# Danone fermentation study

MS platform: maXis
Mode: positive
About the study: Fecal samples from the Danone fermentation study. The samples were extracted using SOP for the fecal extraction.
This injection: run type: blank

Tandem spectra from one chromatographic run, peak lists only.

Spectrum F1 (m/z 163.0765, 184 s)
<pre>
163.0772 (100.0)
105.0339 (59.4)
139.0565 (10.6)
148.0600 (10.1)
140.0582 (8.5)
137.0537 (7.8)
131.0610 (7.2)
126.0935 (6.7)
160.0102 (6.7)
143.9892 (6.5)
110.0415 (5.7)
118.0608 (5.7)
128.0502 (5.7)
149.0412 (5.7)
89.0550 (4.9)
</pre>

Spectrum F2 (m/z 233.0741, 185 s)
<pre>
215.0218 (100.0)
197.0125 (83.1)
209.0657 (76.4)
117.0025 (40.5)
203.1052 (36.0)
160.9887 (34.8)
86.0596 (29.2)
176.9252 (28.1)
105.0373 (24.7)
218.0683 (24.7)
172.0545 (21.4)
</pre>

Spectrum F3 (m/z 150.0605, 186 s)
<pre>
105.0334 (100.0)
150.0645 (61.4)
82.0729 (10.7)
126.0474 (9.8)
106.0372 (8.6)
88.0128 (8.4)
77.0407 (6.6)
105.0129 (6.6)
133.0998 (5.8)
132.0041 (5.5)
</pre>

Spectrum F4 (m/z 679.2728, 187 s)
<pre>
365.1344 (100.0)
337.1035 (60.5)
366.1384 (28.5)
338.1105 (15.4)
367.1397 (2.9)
338.0346 (2.5)
590.8815 (2.5)
216.9022 (2.4)
243.0305 (2.3)
264.8949 (2.3)
527.8671 (2.3)
290.8024 (2.2)
474.8172 (2.1)
481.0688 (2.1)
584.1465 (2.1)
</pre>

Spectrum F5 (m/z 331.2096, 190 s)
<pre>
149.0593 (100.0)
331.2106 (79.1)
105.0345 (9.8)
329.1843 (8.5)
150.0643 (7.6)
311.0724 (3.9)
323.8596 (3.5)
283.9164 (3.0)
285.0677 (2.8)
165.0532 (2.7)
242.0041 (2.7)
223.0612 (2.5)
317.3465 (2.5)
300.1084 (2.4)
160.9864 (2.3)
149.0932 (2.2)
329.1003 (2.2)
288.1071 (2.1)
</pre>

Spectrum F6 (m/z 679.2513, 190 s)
<pre>
365.1339 (100.0)
337.1049 (61.6)
366.1382 (27.1)
338.1051 (13.5)
367.1416 (7.7)
338.0674 (3.2)
350.3874 (2.6)
619.0885 (2.4)
636.6595 (2.1)
</pre>

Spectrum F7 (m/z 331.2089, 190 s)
<pre>
149.0584 (100.0)
331.2093 (82.1)
105.0333 (15.2)
150.0620 (6.5)
329.1936 (5.9)
149.0294 (5.3)
329.1529 (2.6)
197.0114 (2.5)
178.9992 (2.3)
300.1234 (2.2)
</pre>

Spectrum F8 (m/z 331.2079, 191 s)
<pre>
149.0597 (100.0)
331.2101 (73.8)
105.0326 (8.2)
329.1905 (4.6)
150.0643 (4.5)
315.1252 (3.3)
163.0758 (3.2)
197.0167 (2.6)
318.0202 (2.5)
234.0954 (2.2)
285.0432 (2.0)
</pre>

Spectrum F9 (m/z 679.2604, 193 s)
<pre>
365.1355 (100.0)
337.1040 (57.4)
366.1391 (24.2)
338.1071 (11.4)
367.1357 (5.1)
366.0820 (2.5)
336.9100 (2.4)
606.9659 (2.3)
543.9731 (2.0)
</pre>

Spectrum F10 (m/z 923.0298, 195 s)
<pre>
789.9924 (100.0)
677.9788 (58.0)
565.9623 (43.6)
321.9290 (32.7)
790.9951 (31.3)
247.9324 (28.7)
453.9474 (27.1)
339.9394 (14.6)
245.9426 (14.5)
341.9360 (12.3)
433.9557 (11.3)
678.9683 (10.9)
256.9712 (10.3)
462.1066 (10.1)
319.9341 (9.9)
246.9175 (9.1)
342.9167 (8.9)
675.9847 (8.9)
</pre>

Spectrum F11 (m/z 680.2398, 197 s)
<pre>
365.1370 (100.0)
337.1049 (56.7)
366.1399 (17.8)
338.1124 (9.2)
339.1122 (2.6)
367.1441 (2.6)
281.9421 (2.1)
364.2274 (2.1)
</pre>

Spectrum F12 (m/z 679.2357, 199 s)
<pre>
365.1357 (100.0)
337.1048 (61.5)
366.1414 (16.5)
338.1109 (10.7)
337.0694 (3.4)
149.0638 (3.2)
364.8990 (3.0)
484.8001 (3.0)
365.0663 (2.8)
365.2733 (2.8)
677.5411 (2.6)
459.0379 (2.5)
523.1006 (2.4)
372.8755 (2.2)
406.1107 (2.2)
450.3698 (2.2)
530.3664 (2.2)
542.8456 (2.2)
</pre>

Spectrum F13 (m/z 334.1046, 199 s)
<pre>
149.0601 (100.0)
150.0614 (18.2)
105.0339 (13.3)
215.0270 (6.5)
178.9992 (6.4)
239.9928 (5.2)
263.8687 (4.5)
95.0504 (3.9)
151.0946 (3.9)
242.9939 (3.9)
221.0386 (3.7)
89.0622 (3.6)
282.0761 (3.6)
286.1136 (3.6)
135.1195 (3.5)
158.9674 (3.4)
254.8736 (3.4)
302.9880 (3.4)
</pre>

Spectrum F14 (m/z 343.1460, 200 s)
<pre>
163.0750 (100.0)
105.0322 (27.5)
164.0783 (10.1)
106.0381 (5.7)
144.9617 (3.1)
292.8051 (3.0)
229.0360 (2.8)
295.9118 (2.8)
149.0593 (2.4)
235.0960 (2.4)
283.9038 (2.4)
211.0642 (2.3)
239.0819 (2.3)
123.0423 (2.2)
195.0554 (2.2)
193.1583 (2.1)
302.9144 (2.0)
</pre>

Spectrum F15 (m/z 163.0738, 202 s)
<pre>
163.0751 (100.0)
105.0332 (43.3)
77.0385 (8.9)
149.0616 (8.7)
95.0416 (7.6)
154.9439 (7.6)
151.9593 (7.4)
128.0935 (6.7)
148.0549 (6.0)
106.0382 (5.1)
102.9720 (4.9)
</pre>

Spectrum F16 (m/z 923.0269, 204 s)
<pre>
923.0156 (100.0)
789.9875 (86.8)
677.9772 (52.7)
565.9604 (36.4)
321.9269 (24.0)
247.9339 (22.6)
319.9334 (12.3)
790.9764 (11.7)
229.9173 (11.0)
245.9393 (11.0)
545.9567 (9.5)
675.9968 (8.9)
657.9726 (7.9)
256.9684 (7.5)
266.9319 (7.5)
299.9235 (7.3)
543.9714 (7.2)
678.9828 (7.0)
</pre>

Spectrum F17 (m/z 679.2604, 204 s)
<pre>
365.1359 (100.0)
337.1033 (57.0)
366.1394 (21.2)
338.1095 (13.0)
367.1461 (4.0)
184.8088 (2.4)
366.0143 (2.3)
339.1138 (2.2)
549.1147 (2.0)
</pre>

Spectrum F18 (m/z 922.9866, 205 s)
<pre>
789.9890 (100.0)
677.9781 (65.3)
247.9327 (38.9)
245.9364 (28.3)
433.9474 (27.0)
321.9302 (25.7)
453.9488 (22.1)
565.9576 (19.9)
545.9631 (19.7)
319.9322 (19.5)
250.9134 (16.8)
678.9706 (15.3)
268.9218 (14.2)
790.9874 (13.9)
566.9446 (12.8)
342.9240 (12.6)
789.8903 (11.5)
229.9202 (11.3)
</pre>

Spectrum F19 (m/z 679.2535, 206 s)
<pre>
365.1353 (100.0)
337.1045 (53.8)
366.1360 (23.4)
338.1031 (12.4)
367.1416 (5.9)
539.0810 (3.0)
557.0662 (3.0)
391.0943 (2.7)
503.1360 (2.4)
591.8611 (2.3)
605.4374 (2.3)
560.7596 (2.1)
268.0683 (2.0)
323.9787 (2.0)
457.9724 (2.0)
</pre>

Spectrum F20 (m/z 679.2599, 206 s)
<pre>
365.1350 (100.0)
337.1044 (51.1)
366.1370 (28.9)
338.1087 (13.6)
367.1023 (3.4)
458.9142 (2.7)
633.6140 (2.6)
441.5383 (2.4)
391.0793 (2.3)
643.0420 (2.2)
470.8349 (2.1)
656.9786 (2.1)
</pre>

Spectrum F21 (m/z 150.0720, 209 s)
<pre>
105.0342 (100.0)
104.9941 (12.5)
75.9726 (10.9)
140.0318 (8.0)
126.9741 (7.3)
121.0274 (5.4)
</pre>

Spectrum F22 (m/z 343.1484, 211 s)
<pre>
163.0752 (100.0)
105.0332 (33.7)
164.0798 (10.9)
149.0616 (3.9)
341.1253 (3.9)
233.1375 (3.7)
283.0246 (3.6)
106.0478 (2.8)
280.8834 (2.4)
307.0275 (2.4)
333.9244 (2.4)
234.9108 (2.3)
167.9240 (2.2)
99.9858 (2.1)
161.1336 (2.1)
162.9021 (2.1)
270.0529 (2.0)
339.2132 (2.0)
</pre>

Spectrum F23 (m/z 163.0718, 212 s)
<pre>
163.0755 (100.0)
105.0352 (35.0)
128.0450 (8.5)
152.0610 (6.4)
138.9667 (6.1)
149.0581 (4.2)
</pre>

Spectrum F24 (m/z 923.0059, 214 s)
<pre>
923.0137 (100.0)
789.9918 (49.9)
677.9762 (40.5)
565.9652 (21.6)
453.9508 (15.6)
321.9252 (14.1)
790.9987 (12.3)
678.9688 (10.8)
545.9576 (9.0)
247.9324 (7.2)
259.9331 (6.5)
319.9333 (6.1)
341.9378 (5.4)
543.9587 (5.3)
657.9729 (5.2)
250.9142 (5.1)
167.9410 (4.6)
258.9683 (4.5)
</pre>

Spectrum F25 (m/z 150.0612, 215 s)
<pre>
105.0355 (100.0)
150.0609 (57.8)
106.0361 (27.1)
128.0523 (15.1)
90.9678 (14.1)
81.0697 (12.0)
108.9056 (12.0)
137.0559 (11.6)
105.0149 (9.9)
107.0136 (9.2)
120.0820 (9.2)
131.9994 (8.5)
122.0205 (7.0)
77.0367 (6.3)
</pre>

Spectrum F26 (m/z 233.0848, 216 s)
<pre>
105.0309 (100.0)
215.0243 (88.6)
160.9914 (57.3)
209.0659 (47.9)
179.0117 (39.6)
216.9805 (31.2)
218.0599 (26.0)
221.0722 (26.0)
197.0130 (25.0)
151.0733 (24.0)
206.9861 (24.0)
211.0645 (24.0)
209.9797 (22.9)
178.9945 (21.9)
168.9474 (20.8)
216.0216 (20.8)
194.9630 (18.8)
</pre>

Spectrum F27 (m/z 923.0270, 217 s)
<pre>
923.0157 (100.0)
789.9874 (88.8)
677.9808 (39.9)
565.9620 (39.0)
247.9315 (18.4)
453.9466 (17.0)
321.9293 (16.1)
563.9719 (13.8)
790.9925 (13.8)
341.9403 (11.7)
545.9572 (9.3)
433.9440 (9.0)
248.9173 (8.6)
657.9763 (8.5)
678.9700 (8.5)
337.1067 (8.0)
921.3913 (8.0)
637.9787 (7.6)
</pre>

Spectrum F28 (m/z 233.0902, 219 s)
<pre>
105.0309 (100.0)
209.0638 (38.5)
218.0593 (37.8)
173.0786 (36.3)
215.0204 (28.1)
77.0403 (23.7)
117.9993 (23.7)
222.1247 (21.5)
179.0092 (20.7)
181.0278 (19.3)
115.0031 (17.0)
211.9267 (17.0)
131.9202 (16.3)
207.0522 (14.8)
160.9915 (14.1)
163.0749 (12.6)
</pre>

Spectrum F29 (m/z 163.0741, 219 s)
<pre>
163.0744 (100.0)
105.0328 (23.6)
104.9463 (6.4)
152.0633 (6.0)
160.0609 (6.0)
111.9919 (5.9)
149.0583 (5.9)
131.0034 (5.7)
131.0487 (5.7)
140.0663 (5.5)
151.0704 (5.5)
128.0458 (5.3)
137.0572 (5.3)
146.0928 (5.1)
128.0249 (4.9)
95.0178 (4.7)
115.0199 (4.5)
146.0619 (4.3)
</pre>

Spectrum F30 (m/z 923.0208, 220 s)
<pre>
923.0151 (100.0)
789.9924 (48.6)
677.9793 (25.9)
247.9287 (21.1)
321.9273 (21.1)
565.9630 (16.8)
545.9537 (12.0)
229.9214 (11.9)
433.9406 (10.9)
341.9331 (8.1)
250.9129 (8.0)
454.9364 (7.0)
339.9368 (6.7)
678.9786 (6.7)
248.9251 (6.5)
453.9587 (6.3)
233.9754 (5.9)
864.8736 (4.6)
</pre>

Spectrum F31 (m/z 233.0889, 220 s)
<pre>
215.0202 (100.0)
197.0177 (79.8)
209.0676 (56.4)
222.0007 (44.7)
215.9625 (31.9)
221.0774 (31.9)
97.9937 (30.9)
131.0053 (30.9)
92.0846 (26.6)
197.0522 (25.5)
193.9264 (24.5)
106.0342 (23.4)
218.0700 (23.4)
154.9389 (21.3)
192.9746 (21.3)
163.0734 (20.2)
105.0301 (19.2)
130.9007 (18.1)
</pre>

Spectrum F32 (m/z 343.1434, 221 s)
<pre>
163.0759 (100.0)
105.0331 (23.0)
164.0797 (10.3)
275.9520 (3.7)
275.8985 (3.4)
154.9450 (3.2)
240.2421 (3.1)
241.1180 (3.1)
163.0350 (3.0)
301.9836 (3.0)
149.0582 (2.9)
106.0356 (2.8)
190.9592 (2.8)
149.1336 (2.7)
178.0034 (2.6)
228.9011 (2.6)
197.0130 (2.4)
231.0290 (2.3)
</pre>

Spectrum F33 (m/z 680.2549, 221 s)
<pre>
365.1361 (100.0)
337.1043 (50.5)
366.1407 (25.8)
338.1075 (6.0)
366.0998 (4.5)
365.0445 (2.1)
</pre>

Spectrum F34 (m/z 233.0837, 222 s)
<pre>
233.0800 (100.0)
105.0352 (15.0)
160.9948 (9.7)
221.0755 (9.5)
197.0118 (8.1)
162.0010 (6.5)
228.9922 (6.3)
192.9776 (5.7)
77.0394 (4.9)
210.0661 (4.9)
211.0469 (4.5)
190.9592 (4.3)
191.9585 (4.3)
159.0507 (4.2)
215.0223 (4.0)
106.0352 (3.2)
148.9351 (3.2)
178.9901 (3.2)
</pre>

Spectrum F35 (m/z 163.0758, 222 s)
<pre>
163.0768 (100.0)
105.0372 (45.0)
117.0049 (11.6)
160.0157 (10.6)
140.0576 (9.6)
137.0536 (9.3)
95.0066 (8.9)
123.0474 (8.9)
149.0654 (8.3)
106.0329 (6.3)
117.0684 (5.6)
98.9518 (5.3)
</pre>

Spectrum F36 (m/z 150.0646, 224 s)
<pre>
105.0343 (100.0)
150.0634 (88.4)
148.0879 (13.3)
106.0350 (11.9)
117.0595 (10.9)
126.9512 (10.5)
135.1077 (10.2)
147.0669 (10.2)
122.0218 (9.1)
131.9972 (7.0)
</pre>

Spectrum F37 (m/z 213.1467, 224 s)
<pre>
213.1482 (100.0)
105.0332 (13.6)
83.0868 (12.2)
165.1343 (11.5)
149.9385 (10.5)
167.9507 (10.5)
190.9601 (10.2)
125.9869 (7.8)
192.0889 (7.8)
206.9353 (7.5)
197.0921 (7.1)
181.0280 (6.8)
143.9969 (5.4)
</pre>

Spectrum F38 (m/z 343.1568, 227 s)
<pre>
163.0747 (100.0)
105.0332 (35.8)
164.0787 (15.4)
163.0405 (4.8)
202.9790 (4.1)
317.0523 (3.4)
310.0758 (3.4)
197.0155 (3.3)
273.1822 (3.0)
312.1395 (2.9)
163.0158 (2.6)
131.0715 (2.5)
235.0005 (2.4)
287.0204 (2.4)
329.0437 (2.4)
184.9904 (2.2)
164.9942 (2.1)
245.0742 (2.0)
</pre>

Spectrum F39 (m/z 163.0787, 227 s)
<pre>
163.0761 (100.0)
105.0334 (38.9)
137.0522 (13.4)
118.0309 (10.4)
128.0517 (10.1)
110.0410 (8.7)
142.0569 (8.0)
151.0275 (6.8)
155.0342 (5.2)
102.9676 (4.2)
139.9860 (4.0)
</pre>

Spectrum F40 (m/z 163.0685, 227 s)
<pre>
105.0338 (100.0)
137.0578 (42.8)
160.0800 (15.6)
127.0950 (14.8)
128.0491 (14.4)
121.1038 (11.9)
148.0240 (11.9)
104.0066 (9.1)
131.0489 (8.2)
</pre>

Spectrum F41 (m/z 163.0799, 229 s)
<pre>
163.0760 (100.0)
105.0326 (56.8)
95.0523 (6.8)
93.0562 (6.1)
120.9503 (5.3)
100.0366 (4.9)
135.0459 (4.2)
145.1013 (4.0)
98.0112 (3.8)
127.0255 (3.6)
</pre>

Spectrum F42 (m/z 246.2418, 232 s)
<pre>
246.2394 (100.0)
235.0414 (10.1)
158.0279 (8.2)
130.9990 (7.9)
105.0358 (7.3)
154.9241 (6.2)
227.1315 (5.9)
99.9871 (5.6)
240.0406 (4.8)
228.2289 (4.5)
237.2516 (4.5)
</pre>

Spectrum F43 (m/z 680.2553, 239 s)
<pre>
365.1381 (100.0)
337.1035 (60.6)
366.1378 (29.6)
338.1072 (10.7)
367.1443 (4.8)
365.0665 (3.8)
99.0430 (2.8)
93.0603 (2.4)
337.0337 (2.4)
234.9105 (2.4)
285.8224 (2.4)
190.9569 (2.3)
354.8719 (2.3)
539.9828 (2.2)
337.1718 (2.1)
376.9962 (2.1)
117.0723 (2.0)
344.4230 (2.0)
</pre>

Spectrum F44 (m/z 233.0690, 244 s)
<pre>
105.0332 (100.0)
209.0694 (75.9)
160.9895 (31.9)
84.9605 (27.6)
153.8693 (23.3)
217.0020 (19.0)
192.9824 (18.1)
197.0160 (18.1)
215.0114 (18.1)
178.9843 (17.2)
132.1043 (13.8)
</pre>

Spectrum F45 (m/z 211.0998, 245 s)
<pre>
149.0597 (100.0)
105.0343 (21.3)
181.0623 (14.7)
150.0607 (12.2)
183.0188 (9.4)
201.0605 (9.4)
156.9736 (7.8)
151.0940 (7.5)
197.0128 (6.9)
193.9314 (6.0)
147.9425 (5.6)
</pre>

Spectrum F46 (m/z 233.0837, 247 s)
<pre>
233.0802 (100.0)
105.0326 (33.6)
215.0227 (15.0)
196.9760 (10.8)
191.9563 (8.3)
197.0165 (8.3)
200.0204 (7.8)
218.0400 (7.8)
106.0526 (7.2)
221.0552 (7.2)
101.0576 (6.7)
203.9366 (5.3)
209.0317 (4.7)
228.9987 (4.7)
178.9985 (4.4)
</pre>

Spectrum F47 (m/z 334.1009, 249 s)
<pre>
149.0597 (100.0)
150.0638 (33.6)
105.0333 (9.3)
285.0639 (6.8)
106.0371 (6.4)
215.0188 (5.6)
326.1167 (5.4)
334.1033 (5.3)
304.9058 (4.0)
234.0276 (3.8)
180.0069 (3.7)
219.0749 (3.4)
151.0714 (3.3)
190.9667 (3.3)
228.9087 (3.2)
243.9287 (3.2)
328.4059 (3.2)
223.0962 (3.0)
</pre>

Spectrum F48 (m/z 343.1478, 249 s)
<pre>
163.0751 (100.0)
105.0353 (22.5)
164.0776 (17.8)
149.0553 (5.1)
83.0170 (4.5)
137.0430 (3.6)
77.0352 (3.4)
238.9255 (3.4)
217.9397 (3.3)
238.0206 (3.3)
179.0114 (3.0)
293.0860 (3.0)
106.0332 (2.9)
197.0065 (2.8)
236.9132 (2.8)
197.9627 (2.6)
329.4100 (2.6)
165.0798 (2.4)
</pre>

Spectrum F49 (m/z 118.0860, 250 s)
<pre>
118.0862 (100.0)
76.9277 (11.7)
99.0404 (6.0)
</pre>

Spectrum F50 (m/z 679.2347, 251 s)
<pre>
365.1354 (100.0)
337.1046 (55.7)
366.1368 (27.5)
338.1045 (9.4)
364.8238 (5.4)
522.0781 (3.6)
106.0592 (3.3)
167.1122 (3.3)
366.0447 (3.1)
368.1531 (2.8)
157.8181 (2.6)
367.3393 (2.6)
625.4650 (2.6)
144.8541 (2.6)
197.0096 (2.5)
349.9315 (2.5)
510.0829 (2.5)
367.1299 (2.3)
</pre>

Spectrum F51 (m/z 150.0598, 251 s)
<pre>
150.0633 (100.0)
105.0328 (46.1)
106.0380 (16.0)
84.9576 (8.3)
144.9791 (8.3)
95.0484 (7.7)
</pre>

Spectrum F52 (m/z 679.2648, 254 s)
<pre>
365.1358 (100.0)
337.1038 (56.4)
366.1382 (18.4)
338.1008 (8.6)
572.0001 (3.5)
287.0691 (3.3)
367.1380 (2.7)
492.9847 (2.1)
606.6842 (2.1)
603.0054 (2.0)
</pre>

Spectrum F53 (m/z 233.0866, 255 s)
<pre>
105.0335 (100.0)
215.0199 (64.0)
210.9314 (46.7)
209.0595 (40.0)
210.8984 (40.0)
220.0373 (37.3)
168.9446 (33.4)
170.8555 (30.7)
211.9391 (25.3)
218.0692 (21.3)
</pre>

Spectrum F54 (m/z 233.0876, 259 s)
<pre>
105.0324 (100.0)
197.0153 (74.1)
209.0679 (68.7)
169.9906 (19.3)
219.0184 (17.5)
213.0576 (14.5)
160.9930 (13.3)
216.0201 (13.3)
190.9481 (11.4)
215.0147 (10.2)
201.0407 (9.6)
</pre>

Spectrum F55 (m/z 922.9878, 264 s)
<pre>
789.9884 (100.0)
677.9733 (88.6)
565.9640 (45.8)
545.9517 (33.5)
453.9452 (32.1)
247.9373 (29.7)
229.9197 (23.3)
321.9249 (23.0)
250.9099 (21.9)
319.9301 (21.9)
259.9395 (21.0)
362.9272 (20.1)
678.9873 (18.9)
790.9562 (18.1)
657.9541 (16.3)
566.9427 (13.7)
299.9286 (13.1)
451.9511 (13.1)
</pre>

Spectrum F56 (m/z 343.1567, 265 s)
<pre>
163.0765 (100.0)
105.0335 (43.7)
164.0769 (10.7)
149.0643 (4.9)
297.0197 (3.8)
225.9630 (3.5)
261.0108 (3.4)
261.0677 (3.4)
164.9321 (2.8)
174.0033 (2.6)
279.9937 (2.5)
278.8651 (2.4)
119.0838 (2.3)
261.0964 (2.2)
152.0470 (2.1)
235.0127 (2.1)
273.0300 (2.1)
</pre>

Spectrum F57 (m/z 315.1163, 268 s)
<pre>
149.0594 (100.0)
150.0640 (16.2)
105.0334 (11.2)
</pre>

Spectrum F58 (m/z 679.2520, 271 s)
<pre>
365.1360 (100.0)
337.1040 (53.4)
366.1418 (29.1)
338.1099 (14.0)
337.0587 (3.7)
648.8174 (3.6)
188.1000 (3.0)
662.3073 (2.9)
377.2651 (2.7)
289.9298 (2.5)
267.0629 (2.4)
396.9178 (2.4)
186.9690 (2.3)
167.9466 (2.2)
308.8749 (2.1)
366.0680 (2.1)
367.1435 (2.1)
341.3513 (2.0)
</pre>

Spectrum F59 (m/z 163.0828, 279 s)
<pre>
105.0325 (100.0)
116.0050 (18.2)
</pre>

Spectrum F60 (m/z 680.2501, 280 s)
<pre>
365.1372 (100.0)
337.1052 (40.6)
366.1350 (20.1)
338.1049 (5.5)
218.8446 (3.3)
531.4960 (2.9)
153.0252 (2.8)
482.9017 (2.7)
373.9236 (2.4)
332.9334 (2.3)
611.0261 (2.2)
</pre>

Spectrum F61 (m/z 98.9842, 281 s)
<pre>
98.9842 (100.0)
96.0098 (22.4)
97.0102 (10.9)
</pre>

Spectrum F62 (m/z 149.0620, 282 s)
<pre>
149.0592 (100.0)
105.0321 (20.4)
122.0207 (3.1)
121.0310 (2.3)
91.0496 (2.1)
</pre>

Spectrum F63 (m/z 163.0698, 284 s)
<pre>
105.0322 (100.0)
147.0729 (13.8)
</pre>

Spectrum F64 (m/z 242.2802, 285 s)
<pre>
223.0342 (100.0)
85.1000 (97.3)
83.0869 (86.8)
101.9606 (76.3)
105.0312 (73.7)
190.9645 (68.4)
203.0567 (68.4)
223.0894 (60.5)
142.9424 (57.9)
121.1027 (55.3)
223.1536 (52.6)
176.0244 (44.7)
</pre>

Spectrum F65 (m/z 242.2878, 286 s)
<pre>
242.2864 (100.0)
105.0320 (19.3)
85.1099 (9.2)
209.7903 (8.0)
183.0852 (7.8)
229.0282 (7.8)
230.9329 (6.0)
160.9482 (5.7)
178.9518 (5.7)
156.9865 (5.5)
213.1566 (5.2)
95.0905 (4.9)
207.1405 (4.9)
197.0724 (4.6)
</pre>

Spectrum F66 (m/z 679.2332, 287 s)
<pre>
365.1347 (100.0)
337.1024 (41.7)
366.1416 (25.1)
338.1079 (15.3)
337.0524 (5.4)
367.1470 (5.0)
164.0755 (3.7)
315.8622 (3.5)
594.1970 (3.4)
233.0829 (2.9)
285.0258 (2.9)
297.1396 (2.9)
365.0450 (2.9)
177.0016 (2.7)
608.0676 (2.5)
391.0083 (2.5)
549.0674 (2.5)
236.8682 (2.4)
</pre>

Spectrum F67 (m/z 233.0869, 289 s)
<pre>
209.0647 (100.0)
211.9428 (54.1)
179.0110 (46.0)
180.0054 (46.0)
215.0173 (46.0)
154.9370 (40.6)
186.0777 (33.8)
150.9834 (32.4)
190.9492 (32.4)
200.0480 (32.4)
197.0245 (31.1)
208.9793 (29.7)
105.0291 (28.4)
105.0479 (25.7)
131.0007 (25.7)
229.0280 (21.6)
</pre>

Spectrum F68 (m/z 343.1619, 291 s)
<pre>
163.0764 (100.0)
105.0329 (31.5)
164.0824 (10.2)
341.1830 (5.4)
266.9026 (4.6)
166.9133 (4.5)
163.0194 (4.0)
117.0715 (3.8)
328.0196 (3.7)
164.0561 (3.5)
341.2672 (3.2)
192.0170 (3.1)
223.0666 (3.0)
230.0133 (2.9)
284.0227 (2.9)
120.0281 (2.7)
193.0073 (2.7)
207.0391 (2.7)
</pre>

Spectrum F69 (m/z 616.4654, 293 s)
<pre>
436.8398 (100.0)
616.4626 (95.7)
267.8351 (82.6)
291.2204 (76.1)
599.4061 (76.1)
175.1302 (73.9)
419.9039 (73.9)
560.7466 (69.6)
562.6379 (69.6)
268.9229 (65.2)
277.1092 (65.2)
222.0364 (58.7)
520.9141 (56.5)
117.0901 (54.3)
349.2603 (54.3)
469.2070 (54.3)
584.9945 (54.3)
338.1091 (52.2)
</pre>

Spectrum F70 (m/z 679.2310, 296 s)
<pre>
365.1360 (100.0)
337.1050 (54.2)
366.1418 (30.7)
338.1090 (16.0)
337.0283 (4.5)
388.0579 (3.7)
364.9431 (3.6)
271.8867 (3.4)
327.0401 (3.4)
365.0115 (3.4)
522.0696 (3.4)
469.0626 (3.3)
252.0648 (2.9)
617.5616 (2.9)
629.9606 (2.9)
342.9420 (2.7)
638.9462 (2.7)
370.8339 (2.6)
</pre>

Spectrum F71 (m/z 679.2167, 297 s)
<pre>
365.1349 (100.0)
337.1021 (51.0)
366.1384 (16.0)
338.1087 (10.6)
367.1504 (5.6)
339.1119 (4.4)
422.9216 (3.7)
285.0130 (3.1)
557.9433 (2.9)
299.9282 (2.6)
365.3003 (2.6)
365.0389 (2.4)
455.9408 (2.4)
223.9025 (2.2)
463.9566 (2.2)
522.0688 (2.2)
604.9409 (2.2)
402.9909 (2.1)
</pre>

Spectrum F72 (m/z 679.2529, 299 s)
<pre>
365.1350 (100.0)
337.1059 (53.3)
366.1388 (22.4)
338.1045 (9.3)
367.1420 (3.8)
522.7536 (2.8)
576.0526 (2.7)
136.9293 (2.6)
158.9919 (2.5)
472.8113 (2.5)
483.1247 (2.5)
532.0157 (2.5)
105.0316 (2.4)
339.1095 (2.4)
337.0100 (2.3)
338.0194 (2.3)
338.0716 (2.3)
579.0175 (2.3)
</pre>

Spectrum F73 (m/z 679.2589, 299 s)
<pre>
365.1360 (100.0)
337.1044 (51.4)
366.1370 (21.0)
338.1098 (11.4)
367.1446 (5.6)
398.3838 (2.6)
592.6033 (2.0)
</pre>

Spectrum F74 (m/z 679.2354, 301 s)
<pre>
365.1354 (100.0)
337.1036 (46.1)
366.1358 (13.6)
338.1078 (10.0)
367.1431 (3.7)
348.9854 (2.5)
586.9589 (2.3)
338.0805 (2.2)
486.9733 (2.1)
655.0316 (2.1)
</pre>
